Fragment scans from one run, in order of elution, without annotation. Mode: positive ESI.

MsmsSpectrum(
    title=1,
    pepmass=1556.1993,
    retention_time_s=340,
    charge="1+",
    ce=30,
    mzs=[86.0965, 104.1072, 125.0000, 146.9821, 184.0734, 198.0883, 304.1985, 744.5903, 766.5667, 788.5156, 812.6285, 1556.1875],
    intensities=[9, 1, 5, 1, 100, 1, 1, 6, 1, 1, 9, 5]
)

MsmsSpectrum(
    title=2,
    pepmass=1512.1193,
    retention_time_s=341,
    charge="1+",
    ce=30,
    mzs=[71.0856, 81.0699, 83.0855, 85.1015, 86.0965, 95.0853, 124.9999, 146.9816, 184.0734, 304.2111, 341.3047, 603.5350, 627.5341, 742.5701, 744.5897, 766.5580, 767.5625, 768.5612],
    intensities=[2, 5, 3, 2, 10, 4, 3, 4, 100, 3, 7, 33, 30, 3, 22, 3, 3, 4]
)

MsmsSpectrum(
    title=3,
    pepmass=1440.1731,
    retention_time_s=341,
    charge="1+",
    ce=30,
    mzs=[86.0965, 104.1069, 124.9996, 184.0734, 198.0888, 304.2016, 720.5900, 1440.1754],
    intensities=[9, 1, 4, 100, 1, 2, 19, 7]
)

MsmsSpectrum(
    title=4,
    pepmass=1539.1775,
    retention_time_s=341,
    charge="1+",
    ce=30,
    mzs=[86.0965, 124.9998, 184.0734, 185.0768, 304.2220, 744.5912, 745.5968, 794.6066, 795.6132, 1539.1896],
    intensities=[9, 6, 100, 6, 2, 7, 6, 7, 8, 5]
)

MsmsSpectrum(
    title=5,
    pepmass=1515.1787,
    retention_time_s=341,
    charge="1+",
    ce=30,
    mzs=[71.0728, 86.0965, 98.9838, 104.1067, 124.9997, 184.0733, 185.0766, 198.0893, 304.1981, 720.5900, 721.5949, 794.6029, 795.6074, 1515.1868],
    intensities=[1, 11, 1, 2, 6, 100, 7, 1, 2, 5, 5, 3, 2, 4]
)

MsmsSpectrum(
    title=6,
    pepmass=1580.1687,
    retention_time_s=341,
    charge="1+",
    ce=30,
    mzs=[86.0964, 104.1069, 105.4191, 125.0001, 146.9818, 155.8609, 184.0734, 304.1942, 304.2339, 712.1814, 786.5916, 794.6019, 812.6201, 834.5910, 835.5991, 836.6039, 1567.1564, 1567.6367],
    intensities=[12, 1, 1, 5, 5, 1, 100, 4, 2, 2, 2, 5, 10, 2, 5, 2, 1, 2]
)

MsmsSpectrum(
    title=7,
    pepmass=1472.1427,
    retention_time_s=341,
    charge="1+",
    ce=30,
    mzs=[86.0963, 125.0000, 184.0734, 304.2044, 720.5902],
    intensities=[6, 2, 100, 3, 26]
)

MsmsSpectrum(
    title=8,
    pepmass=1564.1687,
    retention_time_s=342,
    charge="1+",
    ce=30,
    mzs=[86.0965, 125.0001, 184.0733, 304.1951, 794.6005, 812.6194],
    intensities=[8, 5, 100, 1, 2, 15]
)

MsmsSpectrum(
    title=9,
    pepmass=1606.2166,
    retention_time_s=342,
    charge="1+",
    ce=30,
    mzs=[86.0964, 98.9842, 124.9998, 184.0733, 185.0770, 304.1968, 794.6050, 795.6072, 812.6165, 813.6170],
    intensities=[12, 2, 8, 100, 6, 3, 5, 5, 5, 6]
)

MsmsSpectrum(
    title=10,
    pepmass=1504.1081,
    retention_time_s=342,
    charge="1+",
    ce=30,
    mzs=[79.0541, 81.0700, 83.0855, 91.0541, 93.0698, 95.0855, 109.1010, 121.1009, 184.0733, 266.2840, 304.2107, 364.2606, 365.2648, 389.3048, 390.3086, 611.5417, 612.5455, 753.5568],
    intensities=[9, 13, 6, 7, 11, 13, 6, 9, 36, 12, 6, 41, 10, 100, 39, 11, 9, 7]
)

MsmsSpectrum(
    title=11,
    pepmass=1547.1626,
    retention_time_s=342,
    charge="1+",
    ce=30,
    mzs=[86.0965, 124.9997, 184.0733, 185.0772, 304.1967, 654.5540, 794.6055, 795.6075],
    intensities=[8, 5, 100, 5, 2, 1, 11, 13]
)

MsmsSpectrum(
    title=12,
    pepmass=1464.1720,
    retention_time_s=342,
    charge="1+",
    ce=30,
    mzs=[86.0965, 104.1068, 125.0000, 184.0734, 198.0893, 304.2042, 720.5911, 744.5918, 1464.1761],
    intensities=[9, 2, 5, 100, 1, 1, 16, 5, 5]
)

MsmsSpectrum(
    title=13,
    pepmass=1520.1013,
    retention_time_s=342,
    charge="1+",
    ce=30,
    mzs=[71.0854, 81.0698, 86.0965, 93.0700, 95.0855, 120.9662, 146.9815, 164.0081, 184.0733, 304.2225, 341.3056, 364.2626, 389.3055, 603.5330, 627.5356, 709.5179, 767.5506, 768.5715],
    intensities=[4, 10, 6, 4, 14, 6, 6, 6, 100, 11, 16, 10, 37, 12, 66, 9, 10, 20]
)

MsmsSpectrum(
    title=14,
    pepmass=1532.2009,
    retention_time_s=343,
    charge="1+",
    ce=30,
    mzs=[71.0731, 86.0964, 98.9841, 104.1067, 125.0000, 184.0733, 198.0890, 304.2144, 720.5889, 812.6164, 1532.1990],
    intensities=[1, 9, 1, 1, 4, 100, 1, 2, 12, 7, 6]
)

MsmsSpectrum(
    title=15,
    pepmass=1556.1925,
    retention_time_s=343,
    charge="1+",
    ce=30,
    mzs=[86.0965, 125.0000, 184.0734, 304.2102, 744.5906, 812.6185, 1556.1920],
    intensities=[10, 5, 100, 2, 6, 17, 5]
)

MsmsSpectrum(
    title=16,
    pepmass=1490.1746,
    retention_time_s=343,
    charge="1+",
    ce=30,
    mzs=[86.0965, 104.1067, 124.9997, 184.0734, 304.1917, 603.5346, 604.5359, 605.5408, 720.5941, 744.5850, 745.5869, 746.6063, 770.6009, 1490.1827],
    intensities=[8, 1, 3, 100, 2, 4, 6, 3, 3, 4, 1, 10, 2, 4]
)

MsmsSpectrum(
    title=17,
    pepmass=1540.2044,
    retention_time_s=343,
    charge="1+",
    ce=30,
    mzs=[86.0964, 104.1068, 124.9999, 184.0734, 185.0767, 304.2185, 746.6052, 788.5159, 794.6059, 795.6027, 1540.2006],
    intensities=[10, 2, 5, 100, 2, 2, 11, 2, 7, 2, 4]
)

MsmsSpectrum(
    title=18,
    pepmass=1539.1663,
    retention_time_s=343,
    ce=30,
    mzs=[86.0965, 124.9996, 184.0734, 185.0768, 304.1930, 304.2346, 712.4852, 744.5816, 745.5893, 786.5969, 787.5983, 794.6057, 795.6129, 813.6151, 1539.1747],
    intensities=[9, 4, 100, 7, 3, 1, 1, 3, 3, 3, 2, 7, 6, 1, 3]
)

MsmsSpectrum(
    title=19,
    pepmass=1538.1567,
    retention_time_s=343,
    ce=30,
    mzs=[86.0964, 124.9999, 184.0734, 304.1925, 304.2354, 713.3823, 744.5896, 786.5927, 794.6047, 812.6115, 1538.1686],
    intensities=[11, 5, 100, 3, 2, 2, 4, 4, 14, 3, 3]
)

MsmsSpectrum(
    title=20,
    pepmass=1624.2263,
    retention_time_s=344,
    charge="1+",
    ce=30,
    mzs=[86.0964, 124.9998, 184.0734, 185.0770, 304.2226, 812.6131, 813.6182],
    intensities=[11, 6, 100, 6, 3, 11, 10]
)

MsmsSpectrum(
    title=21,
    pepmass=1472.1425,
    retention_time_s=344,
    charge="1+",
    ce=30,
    mzs=[86.0965, 124.9997, 184.0734, 304.1915, 304.2289, 604.5338, 720.5897, 746.6027],
    intensities=[5, 3, 100, 1, 1, 1, 20, 1]
)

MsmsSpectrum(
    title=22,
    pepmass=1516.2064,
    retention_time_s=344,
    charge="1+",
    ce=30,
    mzs=[86.0964, 124.9998, 184.0734, 185.0768, 198.0889, 304.1889, 304.2288, 721.5926, 746.6082, 770.6080, 1516.2072],
    intensities=[10, 4, 100, 3, 1, 1, 1, 2, 11, 6, 5]
)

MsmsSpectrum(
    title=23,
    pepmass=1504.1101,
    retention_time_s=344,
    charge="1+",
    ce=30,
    mzs=[79.0543, 81.0700, 83.0858, 91.0543, 93.0699, 95.0856, 105.0698, 107.0856, 109.1011, 119.0857, 121.1013, 135.1170, 266.2842, 279.2686, 364.2612, 389.3051, 611.5400, 752.5609],
    intensities=[9, 13, 4, 7, 11, 10, 5, 6, 5, 5, 8, 6, 11, 8, 36, 100, 11, 7]
)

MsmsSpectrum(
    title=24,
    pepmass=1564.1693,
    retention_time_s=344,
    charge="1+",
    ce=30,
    mzs=[86.0965, 104.1072, 125.0000, 184.0734, 185.0768, 304.1941, 812.6160, 813.6205],
    intensities=[9, 1, 5, 100, 5, 1, 9, 11]
)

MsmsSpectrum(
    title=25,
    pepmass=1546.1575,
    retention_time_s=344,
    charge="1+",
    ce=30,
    mzs=[86.0965, 124.9997, 184.0734, 304.2097, 653.5455, 713.0348, 794.6054],
    intensities=[9, 3, 100, 5, 2, 1, 23]
)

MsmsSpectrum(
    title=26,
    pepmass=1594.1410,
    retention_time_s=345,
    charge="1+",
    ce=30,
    mzs=[79.0542, 81.0699, 91.0541, 93.0700, 95.0856, 105.0699, 107.0853, 109.1011, 121.1013, 184.0736, 266.2846, 279.2685, 304.1924, 304.2321, 364.2621, 389.3053, 611.5356, 657.5803],
    intensities=[5, 6, 5, 5, 6, 4, 5, 5, 4, 11, 5, 4, 7, 5, 24, 100, 11, 11]
)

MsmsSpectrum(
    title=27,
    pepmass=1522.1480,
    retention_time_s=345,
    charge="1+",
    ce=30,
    mzs=[81.0699, 86.0965, 95.0858, 97.1016, 125.0000, 184.0733, 304.1871, 304.2253, 364.2607, 389.3045, 603.5333, 627.5347, 628.5363, 629.5479, 746.6044, 768.5836, 769.5911, 770.6060],
    intensities=[2, 7, 4, 1, 4, 100, 1, 2, 4, 12, 5, 1, 5, 20, 2, 2, 8, 30]
)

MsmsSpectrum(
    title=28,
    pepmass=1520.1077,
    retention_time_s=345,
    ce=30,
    mzs=[81.0702, 83.0857, 86.0965, 91.0544, 95.0854, 97.1012, 146.9816, 184.0734, 304.1901, 304.2300, 341.3073, 389.3049, 563.5408, 627.5357, 709.5118, 712.3591, 746.6045, 768.5873],
    intensities=[9, 6, 24, 5, 11, 9, 25, 100, 5, 7, 14, 28, 12, 44, 40, 5, 5, 70]
)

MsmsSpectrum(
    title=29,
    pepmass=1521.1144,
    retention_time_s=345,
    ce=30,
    mzs=[81.0699, 83.0857, 86.0965, 93.0700, 97.1014, 146.9817, 184.0735, 304.2135, 341.3035, 364.2600, 389.3047, 563.5399, 627.5325, 628.5377, 709.5208, 710.5241, 768.5848, 769.5906],
    intensities=[7, 15, 37, 6, 6, 34, 100, 17, 8, 6, 17, 6, 22, 28, 24, 23, 44, 44]
)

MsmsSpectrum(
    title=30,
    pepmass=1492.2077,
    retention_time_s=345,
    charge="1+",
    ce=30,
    mzs=[71.0729, 86.0965, 104.1072, 124.9998, 184.0734, 185.0765, 198.0891, 746.6063, 1492.1929],
    intensities=[1, 11, 2, 6, 100, 1, 1, 14, 4]
)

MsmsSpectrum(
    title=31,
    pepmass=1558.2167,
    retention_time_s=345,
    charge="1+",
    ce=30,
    mzs=[86.0965, 104.1071, 124.9999, 184.0734, 185.0771, 198.0890, 304.2027, 746.6043, 747.6111, 812.6200, 813.6234],
    intensities=[9, 2, 5, 100, 6, 2, 2, 8, 7, 4, 5]
)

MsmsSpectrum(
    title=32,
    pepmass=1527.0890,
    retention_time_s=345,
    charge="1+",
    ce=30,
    mzs=[77.5379, 86.0960, 100.7915, 120.9667, 164.0080, 184.0733, 302.4055, 304.1877, 304.2281, 491.2509, 567.5217, 633.5236, 634.5228, 712.1465, 731.4965, 732.5000, 774.5414, 775.5435],
    intensities=[6, 6, 7, 46, 44, 92, 6, 11, 17, 9, 7, 10, 8, 9, 30, 29, 78, 100]
)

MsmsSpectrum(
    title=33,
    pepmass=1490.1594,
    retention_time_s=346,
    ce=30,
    mzs=[86.0967, 125.0000, 184.0734, 304.2124, 480.9039, 720.5922, 744.5850, 746.6065, 1490.1705],
    intensities=[9, 4, 100, 4, 1, 2, 5, 18, 4]
)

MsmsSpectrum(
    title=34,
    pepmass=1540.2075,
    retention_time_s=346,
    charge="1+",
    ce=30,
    mzs=[86.0965, 125.0000, 184.0735, 304.1947, 304.2307, 712.0859, 712.2076, 746.6083, 788.5140, 794.6094],
    intensities=[9, 6, 100, 3, 2, 1, 1, 8, 5, 5]
)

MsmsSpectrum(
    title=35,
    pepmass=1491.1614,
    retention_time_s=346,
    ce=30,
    mzs=[86.0966, 104.0547, 124.9997, 184.0734, 185.0768, 304.1900, 304.2325, 399.6653, 631.4215, 721.6032, 744.5922, 745.5862, 746.6035, 747.6111, 853.0386],
    intensities=[7, 1, 2, 100, 7, 4, 2, 1, 1, 1, 2, 2, 9, 12, 1]
)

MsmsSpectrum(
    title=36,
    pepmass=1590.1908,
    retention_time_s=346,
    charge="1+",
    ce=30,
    mzs=[86.0963, 117.8522, 124.9996, 137.3394, 184.0734, 185.0767, 213.9533, 269.3743, 304.2254, 428.6338, 449.4603, 599.8832, 812.6144, 813.6219, 839.6349, 860.1258, 1021.1884, 1381.9041],
    intensities=[10, 2, 2, 2, 100, 7, 2, 2, 7, 2, 2, 2, 7, 3, 4, 2, 2, 2]
)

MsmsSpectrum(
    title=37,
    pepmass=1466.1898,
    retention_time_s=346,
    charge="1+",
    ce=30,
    mzs=[86.0965, 104.1063, 125.0001, 149.9249, 184.0734, 268.8776, 304.2240, 544.4518, 720.5927, 746.6003, 1173.4177, 1466.1846],
    intensities=[11, 2, 8, 2, 100, 2, 5, 2, 8, 8, 2, 4]
)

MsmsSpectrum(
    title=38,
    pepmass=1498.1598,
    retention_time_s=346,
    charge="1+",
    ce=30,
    mzs=[86.0966, 125.0000, 184.0735, 304.2047, 604.5391, 746.6066],
    intensities=[7, 3, 100, 2, 2, 20]
)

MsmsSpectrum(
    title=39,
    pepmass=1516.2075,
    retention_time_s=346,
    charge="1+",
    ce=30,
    mzs=[86.0964, 125.0000, 184.0734, 198.0903, 304.1901, 304.2238, 746.6068, 770.6050],
    intensities=[10, 6, 100, 1, 1, 2, 12, 6]
)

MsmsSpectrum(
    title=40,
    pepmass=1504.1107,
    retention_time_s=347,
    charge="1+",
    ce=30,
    mzs=[79.0543, 81.0699, 91.0541, 93.0701, 95.0855, 107.0855, 121.1012, 133.1007, 135.1163, 184.0736, 279.2667, 304.2019, 363.2915, 364.2607, 389.3047, 390.2764, 611.5370, 752.5586],
    intensities=[4, 15, 4, 8, 10, 4, 4, 4, 4, 21, 9, 14, 8, 32, 100, 4, 13, 8]
)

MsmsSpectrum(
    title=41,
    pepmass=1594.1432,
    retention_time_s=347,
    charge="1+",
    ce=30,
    mzs=[76.0452, 81.3813, 83.0857, 86.0962, 95.0855, 121.7097, 140.1149, 184.0739, 304.1959, 364.2612, 389.3058, 390.2748, 611.5410, 657.5838, 842.5873],
    intensities=[6, 7, 8, 8, 9, 6, 6, 58, 24, 31, 100, 8, 8, 14, 8]
)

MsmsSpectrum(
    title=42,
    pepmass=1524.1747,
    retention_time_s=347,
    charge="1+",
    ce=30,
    mzs=[86.0964, 124.9995, 170.1683, 183.8200, 184.0734, 196.1207, 235.4896, 267.7259, 303.2501, 304.2135, 658.3579, 704.3948, 712.6029, 746.6038, 770.6010, 771.6106, 772.6187, 1335.1287],
    intensities=[6, 2, 1, 1, 100, 1, 1, 1, 1, 6, 1, 1, 2, 18, 1, 1, 1, 1]
)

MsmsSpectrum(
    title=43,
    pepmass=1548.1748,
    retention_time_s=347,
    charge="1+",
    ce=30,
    mzs=[75.7658, 86.0962, 105.6471, 124.9999, 125.9459, 131.9240, 146.9821, 184.0735, 214.3144, 262.7484, 304.2012, 394.9981, 710.8450, 770.5969, 796.5201, 1178.1672, 1246.2858],
    intensities=[3, 13, 3, 4, 2, 2, 3, 100, 2, 2, 10, 2, 3, 10, 16, 3, 3]
)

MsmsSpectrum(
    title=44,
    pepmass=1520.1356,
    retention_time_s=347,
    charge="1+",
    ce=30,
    mzs=[86.0966, 90.5694, 105.3042, 136.4526, 146.9820, 164.3732, 184.0733, 185.0764, 304.2069, 627.5309, 709.5123, 768.5892],
    intensities=[29, 5, 6, 7, 26, 6, 100, 6, 36, 13, 49, 100]
)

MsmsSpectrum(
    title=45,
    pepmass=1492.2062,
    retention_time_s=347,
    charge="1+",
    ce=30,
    mzs=[86.0963, 104.1074, 124.9999, 184.0735, 247.9893, 304.2055, 712.4868, 746.6081, 772.5504, 887.6370, 939.5798, 1492.2037],
    intensities=[8, 1, 5, 100, 1, 6, 2, 22, 1, 1, 1, 9]
)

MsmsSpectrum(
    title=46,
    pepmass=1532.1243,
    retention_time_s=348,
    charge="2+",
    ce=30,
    mzs=[72.0095, 91.7272, 137.6697, 141.4460, 184.0731, 304.1988, 372.8905, 389.3051, 390.3087, 613.5522, 712.5134, 1900.9568, 2285.6604, 2904.4263],
    intensities=[7, 7, 6, 7, 100, 34, 7, 34, 9, 13, 13, 8, 8, 8]
)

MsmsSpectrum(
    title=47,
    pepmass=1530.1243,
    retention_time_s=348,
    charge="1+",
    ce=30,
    mzs=[81.0698, 83.0856, 86.0964, 93.0704, 95.0853, 181.3463, 184.0734, 220.4110, 267.4527, 292.2959, 304.1971, 382.6930, 389.3047, 390.2741, 637.5557, 712.7394, 778.5664, 1108.8772],
    intensities=[10, 9, 8, 12, 14, 8, 84, 8, 7, 8, 33, 8, 100, 16, 8, 13, 10, 8]
)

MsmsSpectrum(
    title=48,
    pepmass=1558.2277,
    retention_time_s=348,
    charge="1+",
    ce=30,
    mzs=[73.9354, 86.0963, 124.9999, 184.0734, 304.1952, 306.2958, 349.8964, 389.3059, 430.7941, 746.5979, 812.6055, 1150.5452, 1294.5024],
    intensities=[3, 15, 5, 100, 12, 3, 4, 5, 3, 7, 5, 3, 4]
)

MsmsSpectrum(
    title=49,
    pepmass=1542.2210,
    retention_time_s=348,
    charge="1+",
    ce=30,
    mzs=[86.0965, 104.1070, 124.9999, 146.9822, 184.0733, 198.0889, 304.1946, 713.3806, 746.6071, 768.5838, 796.6219, 1100.7522],
    intensities=[11, 1, 6, 1, 100, 1, 3, 1, 9, 1, 10, 1]
)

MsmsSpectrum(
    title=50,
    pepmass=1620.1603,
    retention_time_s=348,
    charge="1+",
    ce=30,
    mzs=[81.0703, 87.7368, 150.1557, 184.0737, 304.1915, 304.2292, 389.3062, 390.2791, 399.2896, 438.0178, 484.2192, 493.8640, 641.7167, 920.0055],
    intensities=[28, 22, 20, 100, 42, 44, 94, 30, 19, 20, 22, 24, 30, 24]
)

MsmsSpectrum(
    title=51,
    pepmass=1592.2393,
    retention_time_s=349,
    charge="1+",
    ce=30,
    mzs=[83.0379, 86.0963, 104.1069, 124.9999, 129.4268, 184.0733, 185.0764, 304.1992, 304.2321, 322.2860, 452.8133, 710.5532, 760.5190, 796.6119, 797.6154, 818.6002, 1103.5487, 1325.9606],
    intensities=[1, 12, 2, 3, 2, 100, 6, 5, 2, 2, 2, 2, 1, 9, 8, 2, 2, 2]
)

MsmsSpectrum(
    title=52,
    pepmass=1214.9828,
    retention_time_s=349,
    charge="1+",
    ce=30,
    mzs=[162.9656, 252.2691, 264.2686, 282.2791, 304.2044, 516.5135, 534.5244, 754.4783],
    intensities=[2, 8, 100, 14, 8, 7, 47, 2]
)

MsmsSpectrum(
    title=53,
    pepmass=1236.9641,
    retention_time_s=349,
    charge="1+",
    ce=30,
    mzs=[90.0039, 304.1931, 304.2344, 458.8134, 574.5162, 685.4360, 711.0225],
    intensities=[1, 2, 2, 1, 55, 100, 1]
)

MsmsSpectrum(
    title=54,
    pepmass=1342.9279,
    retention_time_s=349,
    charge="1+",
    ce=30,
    mzs=[153.8526, 208.0144, 304.2163, 383.1406, 405.4922, 439.2045, 463.3855, 495.2650, 514.2935, 551.3289, 559.1057, 607.3909, 663.4529, 738.2727, 1334.4591],
    intensities=[5, 5, 25, 7, 5, 43, 5, 100, 6, 77, 5, 59, 90, 5, 5]
)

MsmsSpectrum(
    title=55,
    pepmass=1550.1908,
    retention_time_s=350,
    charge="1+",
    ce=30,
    mzs=[84.5246, 94.7753, 107.2643, 184.0735, 216.4585, 304.2133, 326.1251, 347.8600, 364.6765, 495.0900, 796.6269, 798.5283, 1404.2852],
    intensities=[3, 3, 4, 100, 4, 19, 4, 3, 4, 4, 7, 5, 4]
)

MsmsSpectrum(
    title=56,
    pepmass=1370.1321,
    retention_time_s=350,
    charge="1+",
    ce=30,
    mzs=[86.0963, 304.2265, 710.7820, 759.5318, 801.6351, 818.6060],
    intensities=[18, 26, 21, 49, 15, 100]
)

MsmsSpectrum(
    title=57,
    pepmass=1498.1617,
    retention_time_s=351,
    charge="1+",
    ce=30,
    mzs=[86.0964, 114.9807, 121.1194, 124.9384, 184.0734, 304.1986, 653.5612, 655.5604, 697.4964, 710.7549, 746.5037, 774.9757, 796.4904, 796.6179, 1322.2372],
    intensities=[10, 2, 2, 3, 100, 11, 3, 3, 2, 3, 9, 3, 4, 14, 2]
)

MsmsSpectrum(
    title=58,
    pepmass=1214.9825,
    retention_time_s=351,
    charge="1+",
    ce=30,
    mzs=[118.9292, 252.2692, 264.2686, 282.2790, 304.2287, 516.5156, 534.5248],
    intensities=[1, 7, 100, 11, 3, 6, 44]
)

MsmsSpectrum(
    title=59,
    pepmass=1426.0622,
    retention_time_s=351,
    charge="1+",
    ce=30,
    mzs=[81.0699, 109.1016, 120.9662, 145.9978, 164.0087, 176.9938, 254.9610, 279.2679, 304.2193, 392.9302, 401.0851, 441.2373, 561.5273, 583.5036, 681.4858, 724.5252, 924.5070, 1064.5823],
    intensities=[4, 3, 21, 3, 25, 2, 3, 3, 11, 3, 2, 3, 5, 5, 29, 100, 2, 3]
)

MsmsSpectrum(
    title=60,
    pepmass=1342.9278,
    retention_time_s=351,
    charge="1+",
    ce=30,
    mzs=[304.2235, 311.6768, 439.2036, 495.2657, 551.3293, 607.3934, 663.4536, 699.8784, 1033.7061],
    intensities=[17, 6, 26, 100, 67, 57, 99, 6, 7]
)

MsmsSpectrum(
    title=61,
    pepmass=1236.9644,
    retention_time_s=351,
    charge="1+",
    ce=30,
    mzs=[112.9749, 304.2107, 574.5141, 584.0364, 685.4359, 724.9202],
    intensities=[3, 22, 48, 4, 100, 4]
)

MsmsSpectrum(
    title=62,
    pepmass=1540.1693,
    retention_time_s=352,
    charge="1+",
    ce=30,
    mzs=[86.0966, 93.0701, 94.7406, 125.0001, 127.1022, 141.1208, 184.0734, 304.2287, 629.5483, 710.7422, 746.4963, 838.6348, 1404.7117],
    intensities=[8, 1, 1, 2, 1, 1, 100, 3, 17, 2, 2, 18, 1]
)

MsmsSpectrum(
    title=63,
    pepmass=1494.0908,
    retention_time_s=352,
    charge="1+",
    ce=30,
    mzs=[109.1009, 120.9661, 164.0082, 184.0746, 304.1833, 304.2208, 593.3073, 629.5461, 651.5339, 712.5243, 724.5231, 749.5034, 792.5505, 1132.4929],
    intensities=[7, 31, 41, 7, 7, 30, 6, 12, 36, 8, 26, 13, 100, 6]
)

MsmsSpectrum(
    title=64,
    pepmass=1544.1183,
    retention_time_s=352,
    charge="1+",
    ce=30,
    mzs=[81.0699, 120.8538, 120.9659, 164.0077, 184.0737, 227.6288, 244.5638, 304.1927, 304.2314, 313.2745, 339.2889, 364.2574, 629.5447, 651.5350, 657.5790, 774.5356, 792.5522, 1379.8824],
    intensities=[17, 9, 24, 38, 100, 10, 11, 32, 20, 41, 98, 15, 19, 32, 41, 51, 93, 13]
)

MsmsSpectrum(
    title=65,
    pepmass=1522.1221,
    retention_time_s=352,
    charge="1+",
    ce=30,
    mzs=[71.0856, 79.0541, 81.0697, 85.1013, 91.0541, 93.0700, 95.0854, 109.1012, 119.0853, 121.1009, 184.0731, 304.2267, 361.2729, 392.2935, 611.5435, 629.5496, 712.2537, 770.5730],
    intensities=[3, 6, 7, 3, 6, 7, 12, 7, 6, 3, 13, 6, 28, 17, 3, 100, 3, 3]
)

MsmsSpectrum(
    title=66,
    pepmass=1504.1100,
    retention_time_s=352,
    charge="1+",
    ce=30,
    mzs=[79.0542, 81.0698, 91.0545, 93.0700, 95.0854, 105.0701, 107.0858, 119.0855, 121.1006, 129.0546, 203.1787, 294.3152, 304.2172, 307.2988, 361.2734, 392.2926, 611.5388, 752.5535],
    intensities=[13, 15, 11, 14, 17, 10, 10, 14, 9, 7, 10, 16, 7, 9, 100, 62, 17, 8]
)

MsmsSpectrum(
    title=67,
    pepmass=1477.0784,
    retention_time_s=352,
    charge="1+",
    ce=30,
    mzs=[120.9662, 145.9975, 164.0084, 184.0730, 191.8205, 298.7103, 304.2119, 307.2985, 634.5192, 713.0035, 724.5242, 725.5261, 731.4971, 732.4968, 774.5383, 775.5412, 840.7078, 1171.8132],
    intensities=[61, 9, 63, 15, 8, 8, 45, 7, 8, 12, 53, 33, 38, 28, 99, 100, 7, 8]
)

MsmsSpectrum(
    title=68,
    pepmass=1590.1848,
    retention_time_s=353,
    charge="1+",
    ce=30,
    mzs=[86.0965, 125.0002, 178.4997, 184.0734, 304.2182, 712.7688, 817.4703, 838.6326],
    intensities=[7, 4, 1, 100, 4, 1, 1, 21]
)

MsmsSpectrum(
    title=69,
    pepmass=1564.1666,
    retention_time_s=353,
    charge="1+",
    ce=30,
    mzs=[80.5854, 86.0965, 88.1763, 120.9664, 124.9999, 146.9811, 159.3733, 172.5235, 184.0734, 294.1062, 304.2165, 340.9692, 479.6426, 653.5521, 710.8146, 812.6176, 1240.9989],
    intensities=[2, 11, 1, 2, 3, 2, 2, 2, 100, 2, 6, 2, 2, 3, 2, 15, 2]
)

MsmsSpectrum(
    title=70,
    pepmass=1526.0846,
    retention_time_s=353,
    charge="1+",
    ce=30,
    mzs=[86.5090, 95.0849, 107.0849, 120.9662, 145.9972, 164.0080, 167.8469, 169.9011, 184.0735, 229.6716, 268.5164, 304.2214, 463.2261, 630.5496, 631.5580, 633.5217, 731.4970, 774.5405],
    intensities=[3, 3, 3, 20, 3, 22, 3, 4, 25, 3, 3, 14, 4, 4, 4, 14, 36, 100]
)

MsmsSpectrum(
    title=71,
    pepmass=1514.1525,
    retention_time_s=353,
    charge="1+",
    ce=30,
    mzs=[86.0966, 125.0003, 127.6227, 140.5415, 184.0734, 185.0771, 236.5070, 304.2183, 712.2894, 812.6169, 844.6486],
    intensities=[7, 3, 1, 1, 100, 6, 1, 6, 2, 14, 1]
)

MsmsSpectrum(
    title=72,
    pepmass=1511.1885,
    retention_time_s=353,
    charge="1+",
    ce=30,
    mzs=[86.0966, 110.3665, 125.0003, 184.0734, 304.1943, 304.2307, 759.6402, 774.5356],
    intensities=[6, 1, 4, 100, 3, 2, 8, 1]
)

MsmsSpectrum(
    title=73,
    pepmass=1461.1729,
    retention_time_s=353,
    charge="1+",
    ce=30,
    mzs=[86.0965, 146.1463, 184.0733, 196.9556, 286.0284, 304.2018, 349.8343, 759.6370, 1126.5411],
    intensities=[5, 2, 100, 2, 2, 10, 2, 7, 2]
)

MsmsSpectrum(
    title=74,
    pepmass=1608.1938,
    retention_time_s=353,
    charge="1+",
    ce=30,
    mzs=[86.0961, 160.1953, 170.0684, 184.0735, 258.6713, 304.2291, 546.1397, 566.2142, 838.6250, 979.9327, 1421.8442],
    intensities=[16, 4, 4, 100, 4, 9, 4, 4, 25, 5, 5]
)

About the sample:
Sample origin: Homo sapiens
Mass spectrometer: Thermo Q Exactive HF hybrid Orbitrap
Study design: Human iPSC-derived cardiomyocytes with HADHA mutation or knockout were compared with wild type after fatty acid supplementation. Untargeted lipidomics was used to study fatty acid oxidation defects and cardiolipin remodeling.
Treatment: fatty acid supplementation
Material: iPSC-derived cardiomyocytes
Genotype: wild type
Method: reversed phase C18, positive mode
Time: 12 days
Mass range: highmz
Data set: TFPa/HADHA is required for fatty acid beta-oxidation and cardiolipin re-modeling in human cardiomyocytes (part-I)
